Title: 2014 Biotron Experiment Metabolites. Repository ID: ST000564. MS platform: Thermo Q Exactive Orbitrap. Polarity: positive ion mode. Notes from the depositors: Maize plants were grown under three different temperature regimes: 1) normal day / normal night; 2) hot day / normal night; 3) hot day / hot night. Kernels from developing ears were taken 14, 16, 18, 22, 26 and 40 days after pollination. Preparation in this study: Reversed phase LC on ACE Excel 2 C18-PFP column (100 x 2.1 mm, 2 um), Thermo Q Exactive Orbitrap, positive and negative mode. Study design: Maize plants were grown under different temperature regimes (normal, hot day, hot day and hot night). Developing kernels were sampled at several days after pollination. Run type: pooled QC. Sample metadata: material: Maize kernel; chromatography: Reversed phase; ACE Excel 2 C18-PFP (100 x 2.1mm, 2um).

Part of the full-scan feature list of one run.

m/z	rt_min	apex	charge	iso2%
98.061	0.79	1.1e5	-	-
156.042	0.79	1.3e6	-	-
224.956	0.79	7.1e5	-	-
151.048	0.79	5.9e5	-	-
132.066	0.79	2.5e5	-	-
194.071	0.79	2.5e5	-	-
140.069	0.79	2.4e5	-	-
191.040	0.79	2.1e5	-	-
380.095	0.79	2.0e5	-	-
276.048	0.79	1.7e5	-	-
195.003	0.79	1.6e5	-	-
465.080	0.79	1.5e5	-	-
235.079	0.79	1.5e5	-	-
188.067	0.80	7.0e5	-	-
202.060	0.80	5.6e5	-	-
279.047	0.80	4.7e5	-	-
224.113	0.80	4.0e5	-	-
288.129	0.80	2.9e5	-	-
210.046	0.80	2.8e5	-	-
387.147	0.80	2.8e5	-	-
256.103	0.80	2.6e5	-	-
83.050	0.80	2.4e5	-	-
227.050	0.80	2.1e5	-	-
302.144	0.80	2.1e5	-	-
501.090	0.80	1.9e5	-	-
191.032	0.80	1.3e5	-	-
305.134	0.80	1.3e5	-	-
382.083	0.80	1.3e5	-	-
111.045	0.80	1.2e6	-	-
291.083	0.80	1.0e6	2	-
170.058	0.80	8.0e5	-	-
292.092	0.80	6.3e5	2	-
161.129	0.80	6.2e5	-	-
293.099	0.80	4.2e5	-	-
228.144	0.80	3.5e5	-	-
208.982	0.80	3.0e5	-	-
111.056	0.80	2.6e5	-	-
193.063	0.80	2.4e5	-	-
131.047	0.80	2.3e5	-	-
282.087	0.80	2.3e5	-	-
407.065	0.80	2.0e5	-	-
267.039	0.80	1.9e5	-	-
112.051	0.80	1.9e5	-	-
411.107	0.80	1.8e5	-	-
285.013	0.80	1.8e5	-	-
247.058	0.80	1.7e5	-	-
274.578	0.80	1.5e5	-	-
275.586	0.80	1.4e5	-	-
290.063	0.80	1.3e5	-	-
134.087	0.80	1.1e5	-	-
290.075	0.81	9.8e5	2	-
223.972	0.81	5.9e5	-	-
152.032	0.81	5.6e5	-	-
207.999	0.81	4.5e5	-	-
277.139	0.81	3.9e5	-	-
208.013	0.81	2.6e5	-	-
247.038	0.81	2.5e5	-	-
161.045	0.81	2.1e5	-	-
153.076	0.81	1.9e5	-	-
447.103	0.81	1.9e5	-	-
383.115	0.81	1.9e5	-	-
161.022	0.81	1.7e5	-	-
449.117	0.81	1.7e5	-	-
263.074	0.81	1.7e5	-	-
112.040	0.81	1.7e5	-	-
157.123	0.81	1.5e5	-	-
234.097	0.81	1.4e5	-	-
268.103	0.81	1.1e5	-	-
201.052	0.81	9.5e5	-	-
131.034	0.81	6.1e5	-	-
226.128	0.81	5.6e5	-	-
249.063	0.81	5.0e5	-	-
249.038	0.81	2.9e5	-	-
123.066	0.81	2.7e5	-	-
368.086	0.81	2.5e5	-	-
201.016	0.81	2.4e5	-	-
366.071	0.81	2.4e5	-	-
445.087	0.81	2.3e5	-	-
142.098	0.81	2.1e5	-	-
384.059	0.81	1.9e5	-	-
259.069	0.81	1.7e5	-	-
135.085	0.81	1.7e5	-	-
264.108	0.81	1.5e5	-	-
128.046	0.81	1.4e5	-	-
295.113	0.81	1.3e5	-	-
202.048	0.81	1.3e5	-	-
314.108	0.81	1.1e5	-	-
122.027	0.82	1.4e6	-	-
149.057	0.82	1.3e6	-	-
252.108	0.82	8.8e5	1	-
105.055	0.82	2.7e5	-	-
89.035	0.82	2.2e5	-	-
215.018	0.82	2.0e5	-	-
302.064	0.82	1.3e5	-	-
192.024	0.82	1.2e5	-	-
97.065	0.82	1.1e5	-	-
233.063	0.82	1.1e5	-	-
205.155	0.82	2.0e5	-	-
119.061	0.82	1.5e5	-	-
260.053	0.82	1.1e5	-	-
150.112	0.83	7.1e5	-	-
492.193	0.83	6.0e5	-	-
383.095	0.83	5.5e5	-	-
177.062	0.83	4.5e5	-	-
358.171	0.83	2.6e5	-	-
517.174	0.83	2.3e5	-	-
663.175	0.83	1.7e5	-	-
111.081	0.83	1.5e5	-	-
125.071	0.83	1.3e5	-	-
85.065	0.83	1.2e5	-	-
339.591	0.83	9.9e4	-	-
446.151	0.83	1.3e6	1	-
169.097	0.83	1.2e6	-	-
181.071	0.83	1.0e6	-	-
647.199	0.83	8.9e5	1	-
266.065	0.83	8.6e5	2	-
90.526	0.83	6.8e5	-	-
277.092	0.83	6.7e5	-	-
309.129	0.83	6.3e5	1	-
313.112	0.83	6.3e5	-	-
198.085	0.83	6.0e5	-	-
158.165	0.83	5.6e5	-	-
103.040	0.83	5.6e5	-	-
418.155	0.83	5.3e5	1	-
367.121	0.83	4.6e5	-	-
356.096	0.83	4.5e5	2	-
357.105	0.83	4.2e5	-	-
147.096	0.83	4.2e5	-	-
191.066	0.83	3.7e5	-	-
445.166	0.83	3.2e5	-	-
459.182	0.83	3.2e5	-	-
423.126	0.83	2.9e5	-	-
411.089	0.83	2.7e5	-	-
127.076	0.83	2.6e5	-	-
74.024	0.83	2.6e5	-	-
266.160	0.83	2.4e5	-	-
388.144	0.83	2.4e5	-	-
332.086	0.83	2.2e5	-	-
128.023	0.83	2.1e5	-	-
120.102	0.83	2.1e5	-	-
113.071	0.83	2.1e5	-	-
358.112	0.83	2.0e5	-	-
204.009	0.83	1.8e5	-	-
152.071	0.83	1.6e5	-	-
139.076	0.83	1.4e5	-	-
201.554	0.83	1.3e5	-	-
481.163	0.83	1.3e5	-	-
101.035	0.83	1.1e5	-	-
282.119	0.83	1.1e5	-	-
142.050	0.83	1.1e5	-	-
72.045	0.83	1.0e5	-	-
179.055	0.83	9.5e4	-	-
267.073	0.84	5.2e5	-	-
140.539	0.84	4.6e5	-	-
196.547	0.84	3.4e5	-	-
270.100	0.84	3.0e5	-	-
337.171	0.84	1.5e5	-	-
162.007	0.84	1.2e5	-	-
171.138	0.84	1.0e5	-	-
90.092	0.84	5.6e5	-	-
190.132	0.84	5.3e5	-	-
148.536	0.84	3.1e5	-	-
185.039	0.84	2.3e5	-	-
274.051	0.84	1.9e5	-	-
100.076	0.84	1.3e5	-	-
173.042	0.84	1.3e5	-	-
279.119	0.84	1.2e5	-	-
153.956	0.84	1.2e5	-	-
74.097	0.84	9.3e4	-	-
416.176	0.85	5.7e5	-	-
128.071	0.85	4.9e5	-	-
280.995	0.85	4.8e5	-	-
116.967	0.85	3.5e5	-	-
105.068	0.85	2.4e5	-	-
284.079	0.85	1.5e5	-	-
316.994	0.85	1.5e5	-	-
200.032	0.85	1.2e5	-	-
239.070	0.85	1.2e5	-	-
164.948	0.85	9.9e4	-	-
275.059	0.85	9.5e4	-	-
161.970	0.85	9.4e4	-	-
126.054	0.86	3.1e5	-	-
150.014	0.86	1.9e5	-	-
144.961	0.86	1.0e5	-	-
90.526	0.86	1.3e6	-	-
291.129	0.86	8.3e5	-	-
159.969	0.86	8.3e5	-	-
125.986	0.86	7.9e5	-	-
141.959	0.86	6.8e5	-	-
130.526	0.86	6.1e5	-	-
265.023	0.86	5.7e5	-	-
151.039	0.86	5.2e5	-	-
136.953	0.86	4.3e5	-	-
139.982	0.86	3.7e5	-	-
118.943	0.86	3.4e5	-	-
240.071	0.86	2.9e5	-	-
131.534	0.86	2.7e5	-	-
100.040	0.86	2.7e5	-	-
182.985	0.86	2.6e5	-	-
158.961	0.86	2.4e5	-	-
